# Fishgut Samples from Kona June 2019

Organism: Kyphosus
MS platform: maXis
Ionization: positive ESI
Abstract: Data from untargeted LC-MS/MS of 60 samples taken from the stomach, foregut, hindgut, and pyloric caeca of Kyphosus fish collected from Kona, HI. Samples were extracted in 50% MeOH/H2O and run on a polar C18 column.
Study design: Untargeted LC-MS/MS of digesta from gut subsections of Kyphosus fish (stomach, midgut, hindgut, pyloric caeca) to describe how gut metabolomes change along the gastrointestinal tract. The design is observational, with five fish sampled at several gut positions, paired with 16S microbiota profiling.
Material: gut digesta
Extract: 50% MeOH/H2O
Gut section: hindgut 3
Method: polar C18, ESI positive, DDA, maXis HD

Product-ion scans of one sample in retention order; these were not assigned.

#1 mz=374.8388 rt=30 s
82.944	2
112.897	2
134.019	2
164.920	100
166.916	6
169.986	24
170.988	2
171.981	1
180.895	63
182.890	6
182.931	2
190.051	2
196.868	5
198.018	2
198.866	3
199.997	5
240.850	2
306.851	17

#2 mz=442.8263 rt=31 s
80.947	5
82.946	4
96.920	3
164.921	88
166.918	8
169.986	30
180.895	100
182.892	13
196.869	14
199.996	16
214.004	4
222.879	3
280.088	4
306.853	42
308.846	8
311.913	9
322.824	21
324.822	6
327.890	13
381.870	3
426.780	3
440.141	5

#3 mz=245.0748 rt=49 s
96.011	4
113.035	28
127.032	55
154.020	8
155.028	4
173.039	100
174.043	11
227.048	18

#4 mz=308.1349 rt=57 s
84.048	4
129.105	3
174.037	15
176.068	3
178.051	15
204.069	4
210.098	4
220.084	26
221.088	5
234.100	28
235.103	6
293.111	6
308.136	100

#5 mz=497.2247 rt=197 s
86.097	3
110.071	5
120.079	3
121.075	3
124.077	3
129.103	4
136.076	5
137.072	3
150.053	3
151.085	9
166.088	4
169.097	12
186.098	3
187.106	3
215.140	3
217.079	3
227.137	6
230.087	3
238.095	3
245.073	3
245.114	100
246.116	14

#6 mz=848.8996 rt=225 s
84.080	9
120.082	9
129.102	100
130.105	10
201.126	7
209.092	7
213.089	8
226.118	42
227.119	7
234.146	21
244.129	40
337.151	7
349.180	11
355.162	16
373.181	7
496.241	15
583.272	7
585.243	11
684.325	9
698.322	7
840.403	7
848.897	72

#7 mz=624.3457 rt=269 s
180.102	1
331.954	1
351.961	1
373.174	1
393.972	3
413.977	2
415.973	1
455.989	2
466.233	3
467.239	2
475.994	3
477.990	4
540.007	12
541.005	1
558.017	3
622.029	100

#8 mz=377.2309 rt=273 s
84.081	11
93.071	9
131.086	12
135.081	9
147.078	9
157.104	11
159.119	11
341.209	8
359.219	32
361.237	8
375.212	14
377.230	100

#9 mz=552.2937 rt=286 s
86.096	5
104.107	33
105.110	2
125.000	4
137.060	3
184.073	100
185.077	6
258.110	2
277.179	2
278.183	1
351.218	1
516.266	1
534.284	10
535.290	3
552.293	35

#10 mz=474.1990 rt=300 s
109.099	5
158.095	6
188.037	44
202.054	11
214.056	8
228.071	6
240.069	22
241.070	5
242.087	11
252.073	9
254.083	8
256.100	4
266.085	5
268.100	5
280.100	28
281.107	15
308.132	4
310.149	6
336.161	8
392.225	100
393.229	37
394.228	11

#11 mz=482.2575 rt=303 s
158.098	12
172.112	7
180.102	15
232.133	8
244.133	23
258.149	74
259.152	20
260.164	8
270.150	9
271.158	11
272.165	74
273.171	23
284.166	8
298.180	8
299.186	8
300.197	18
313.204	7
326.211	12
382.274	100
383.277	29
384.284	8
400.286	22

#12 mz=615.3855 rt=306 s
299.162	6
300.164	3
301.177	6
302.181	1
316.161	2
317.172	19
318.176	9
319.188	100
320.192	22
321.197	2
323.184	1
373.197	4

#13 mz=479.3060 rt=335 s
97.076	3
109.101	2
112.086	3
114.103	50
115.105	3
123.118	2
147.116	1
186.128	4
200.144	2
227.168	2
228.175	3
229.185	2
269.187	2
284.236	8
338.284	12
339.290	3
380.307	15
381.309	5
382.277	2
397.333	100
398.337	27
399.335	4

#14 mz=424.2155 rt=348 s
135.118	5
138.054	37
144.080	9
149.131	5
152.072	9
164.071	8
166.085	5
176.070	7
190.087	30
191.090	7
192.102	12
202.086	10
204.101	6
216.102	7
218.117	8
230.119	21
231.125	17
232.132	10
258.148	6
342.244	100
343.246	22
344.248	6

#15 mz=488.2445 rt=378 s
86.095	4
104.107	5
135.116	3
164.921	4
184.075	8
207.133	3
260.165	4
384.290	16
385.292	5
406.209	4
406.272	100
407.273	36
408.286	3
424.188	3
429.240	10
485.269	3
486.337	5

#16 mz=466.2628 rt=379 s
86.097	4
95.086	5
104.107	12
132.081	4
180.103	36
181.104	4
184.074	15
194.118	5
232.133	24
233.140	5
234.150	11
244.134	4
246.150	6
258.148	4
260.164	6
272.165	8
273.172	11
274.179	8
328.226	4
384.290	100
385.294	33
386.295	6

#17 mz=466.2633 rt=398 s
86.097	3
104.107	23
121.101	3
125.000	5
180.101	17
184.074	24
194.116	3
232.133	14
233.138	4
234.149	8
246.151	5
258.150	5
260.163	4
272.165	3
273.172	13
274.179	6
316.224	3
328.226	4
370.273	3
384.290	100
385.295	32
386.296	4

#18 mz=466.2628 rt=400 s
104.107	22
124.999	6
132.079	4
180.101	22
181.107	4
184.073	21
214.127	4
220.133	3
232.133	10
233.137	5
234.148	7
248.164	4
260.166	5
272.165	6
273.172	12
274.177	8
302.215	3
313.275	9
325.273	3
384.290	100
385.294	34
386.302	7

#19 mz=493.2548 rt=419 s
86.097	5
98.984	5
104.107	22
176.992	19
184.073	100
185.076	5
195.004	32
239.235	9
299.260	27
300.266	8
313.276	10
374.232	7
401.205	5
419.212	6
475.246	6
478.322	4
493.254	26

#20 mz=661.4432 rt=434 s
133.102	1
155.010	1
173.018	1
198.972	1
229.055	1
261.142	1
337.273	8
338.274	1
509.205	2
601.257	4
602.256	1
643.428	1
644.436	1
659.418	1
661.444	100

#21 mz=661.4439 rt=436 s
98.984	1
155.011	2
198.974	4
337.274	8
338.283	1
383.164	1
509.203	3
601.266	5
602.271	2
643.431	2
661.443	100

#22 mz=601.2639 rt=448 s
95.085	6
119.087	7
121.101	5
143.089	6
147.115	9
159.114	8
161.096	8
165.089	7
167.105	8
169.104	6
171.114	13
173.132	11
198.974	15
199.146	7
220.121	6
221.154	17
222.159	6
239.178	6
287.204	6
487.280	12
546.355	6
601.262	100

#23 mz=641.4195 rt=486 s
256.819	4
313.279	4
348.208	5
641.417	100

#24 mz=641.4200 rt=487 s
639.406	3
641.416	100

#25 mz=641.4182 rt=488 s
465.223	1
549.358	1
639.405	2
641.418	100

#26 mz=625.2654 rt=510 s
289.940	1
311.950	1
331.955	2
351.958	1
393.972	3
413.975	2
415.975	2
455.987	4
475.992	4
477.989	5
478.990	1
521.253	1
538.257	4
540.006	14
541.009	3
558.018	4
565.244	3
566.247	2
607.256	1
622.029	100
623.031	28
625.266	9

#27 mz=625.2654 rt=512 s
289.944	1
331.951	2
351.959	1
393.970	4
413.977	2
415.975	2
455.987	2
457.986	1
475.994	3
477.989	6
538.258	2
540.005	13
541.009	2
558.015	4
565.241	2
566.253	2
581.275	1
622.029	100
623.031	26
625.265	6

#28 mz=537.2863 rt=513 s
184.074	2
195.005	2
281.296	5
282.279	11
283.283	2
299.306	3
422.255	2
423.251	2
435.252	2
436.256	2
437.270	7
438.273	3
450.240	2
480.245	2
508.242	2
509.293	29
510.296	9
511.301	3
522.269	5
523.268	2
535.272	3
537.285	100

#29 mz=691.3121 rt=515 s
242.849	3
365.304	3
689.511	5
691.314	100

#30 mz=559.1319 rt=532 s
123.116	2
195.002	2
225.041	3
357.069	2
358.072	3
420.385	3
486.434	6
487.436	2
557.414	2
559.131	100

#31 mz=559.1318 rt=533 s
123.118	4
184.890	4
225.065	5
301.058	3
357.069	3
420.386	5
465.236	4
486.432	6
487.433	3
557.277	3
559.132	100

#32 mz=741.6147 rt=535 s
116.071	10
184.074	21
380.316	40
381.321	12
393.232	3
439.395	10
440.393	3
741.613	100

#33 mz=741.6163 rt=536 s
116.070	5
184.074	15
265.257	3
336.330	3
380.318	49
381.318	14
439.387	11
741.612	100

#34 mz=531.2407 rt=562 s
184.888	8
185.889	2
443.224	2
444.235	2
447.225	2
458.247	11
459.253	4
460.256	3
461.266	2
463.232	2
486.230	2
503.245	2
507.273	4
529.223	6
531.239	100

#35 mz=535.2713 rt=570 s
80.947	3
184.888	4
282.278	7
430.212	2
444.225	2
445.229	3
447.212	2
459.241	3
460.261	5
461.237	2
477.242	2
507.277	6
509.302	2
532.242	19
533.253	14
535.270	100

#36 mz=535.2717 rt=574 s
184.889	2
242.844	2
282.279	6
299.308	2
447.222	3
507.281	10
508.277	3
532.245	6
533.250	15
533.360	2
535.271	100

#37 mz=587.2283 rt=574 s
145.103	6
157.100	6
171.116	9
184.891	9
203.142	6
299.143	18
455.224	7
483.215	20
484.224	10
485.230	13
496.189	6
500.236	6
511.214	20
513.229	12
527.207	19
528.213	6
529.222	7
530.224	8
543.245	18
544.249	7
545.250	21
587.230	100

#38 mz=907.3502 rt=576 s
515.196	1
907.350	100

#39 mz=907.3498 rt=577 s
515.198	1
907.350	100

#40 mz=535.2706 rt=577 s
184.889	7
282.278	7
435.257	3
506.227	4
507.276	7
508.278	3
509.303	2
532.240	5
532.359	7
532.863	3
533.252	9
533.351	4
535.271	100

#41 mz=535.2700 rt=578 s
80.949	2
184.888	3
282.281	8
284.818	2
449.235	3
460.260	2
463.282	2
464.286	4
476.253	4
495.299	13
496.304	5
532.240	7
532.361	5
533.256	7
535.269	100

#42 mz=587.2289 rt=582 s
80.948	4
95.084	5
158.962	6
184.889	14
244.847	5
301.152	7
326.308	7
482.210	9
483.219	13
484.223	12
485.230	7
487.216	5
511.211	23
512.211	5
513.226	12
527.215	9
529.232	5
543.245	18
544.239	6
545.261	14
584.571	5
587.229	100

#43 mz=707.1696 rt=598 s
184.076	2
184.888	2
216.920	3
223.063	2
225.052	2
284.813	1
299.059	2
355.067	1
357.071	3
705.502	2
707.168	100

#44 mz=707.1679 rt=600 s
184.074	2
184.888	1
200.952	2
226.949	2
284.814	4
287.011	2
356.070	3
357.066	3
705.495	1
707.169	100

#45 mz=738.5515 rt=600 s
184.074	12
216.923	5
573.332	4
738.549	100

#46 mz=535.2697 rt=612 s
80.949	5
90.976	5
184.889	12
264.271	7
282.279	17
533.253	7
535.269	100

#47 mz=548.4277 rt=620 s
80.946	7
82.943	5
90.977	8
158.963	11
184.890	14
216.921	9
226.952	7
284.818	5
320.222	6
546.415	5
548.429	100

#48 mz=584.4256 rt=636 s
83.062	4
90.976	8
158.963	7
184.887	7
216.924	8
226.951	7
252.876	6
284.814	6
310.832	4
342.203	27
343.203	4
356.217	84
357.221	15
358.232	5
484.224	6
511.222	5
581.271	5
582.433	4
584.427	100

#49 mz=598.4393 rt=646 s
90.977	4
158.965	8
200.952	5
208.890	2
226.951	19
287.196	2
356.217	63
357.220	16
358.223	3
598.442	100

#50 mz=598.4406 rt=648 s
82.946	3
90.977	7
158.964	21
181.086	5
184.888	3
200.950	9
216.923	5
226.952	30
287.197	3
356.216	61
357.219	10
596.603	3
598.442	100

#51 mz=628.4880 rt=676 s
90.977	3
158.964	13
200.954	2
216.924	6
218.920	7
223.098	2
226.952	12
325.215	2
560.502	100
561.506	36
562.507	8
585.518	2
625.304	4
626.306	2

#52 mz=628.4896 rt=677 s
90.976	13
132.991	4
158.964	20
164.920	7
200.954	5
216.921	11
218.919	17
226.952	18
325.209	4
560.502	100
561.499	24
562.511	8
626.307	5

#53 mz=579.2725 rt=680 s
81.073	5
90.978	13
95.084	8
105.071	6
142.938	47
158.965	11
159.120	7
164.921	100
192.175	5
197.080	5
216.922	15
218.922	7
226.955	9
257.229	15
274.254	24
284.299	13
285.299	6
292.263	7
577.393	7

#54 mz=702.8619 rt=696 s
90.978	6
158.963	21
164.922	3
200.955	2
206.897	2
216.924	3
222.877	4
226.952	100
227.954	4
228.958	3
294.941	5
362.925	10
430.914	6
634.411	20
635.404	6

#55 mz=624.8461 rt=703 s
90.976	8
158.965	21
209.078	2
216.922	29
218.921	10
226.952	39
289.946	3
340.366	2
352.899	3
393.971	3
415.978	3
476.001	2
477.991	6
540.002	11
541.010	2
558.013	2
621.396	3
622.028	100
622.399	3
623.034	15

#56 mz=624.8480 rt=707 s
90.977	10
158.965	18
216.923	22
218.920	8
226.953	32
352.900	3
393.971	4
415.975	2
476.002	3
477.992	3
540.008	16
558.014	3
622.029	100
623.029	12

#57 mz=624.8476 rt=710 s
80.949	3
90.976	4
158.965	23
164.919	3
200.952	3
216.923	22
218.921	12
226.951	42
227.957	2
289.939	3
331.956	3
352.898	7
384.209	2
415.976	5
455.992	4
477.992	5
540.006	11
558.020	3
622.028	100
623.030	20

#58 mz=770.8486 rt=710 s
90.978	5
132.988	3
158.965	17
164.921	4
200.953	3
216.922	7
226.951	100
227.956	5
228.958	3
232.910	3
294.938	6
362.928	19
430.914	17
497.257	3
634.409	12
635.410	4

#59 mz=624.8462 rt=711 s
90.977	12
158.964	21
159.968	2
200.952	3
216.923	31
218.925	6
226.953	41
292.926	3
331.951	4
352.901	3
354.973	4
393.971	4
413.975	4
415.977	3
455.986	4
476.012	3
477.994	6
540.011	13
558.014	7
622.029	100
623.034	18

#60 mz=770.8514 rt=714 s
90.976	7
158.964	18
216.927	3
226.952	100
227.961	3
294.937	5
362.927	23
430.913	15
634.410	17
635.409	4
702.391	3

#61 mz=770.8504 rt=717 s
90.976	3
158.965	17
200.950	2
216.921	3
222.878	3
226.952	100
227.957	4
294.940	6
362.925	16
430.914	10
634.412	8
635.415	5

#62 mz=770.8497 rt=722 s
90.978	5
158.964	21
164.924	2
200.950	2
226.952	100
227.954	5
294.939	6
362.926	22
430.911	14
501.000	2
634.413	10
635.408	4

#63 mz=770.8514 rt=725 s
90.976	5
158.966	14
181.082	2
226.951	100
227.957	4
232.908	2
294.937	8
334.970	2
362.926	26
363.932	5
430.913	13
430.968	2
498.903	3
634.410	12
635.412	5
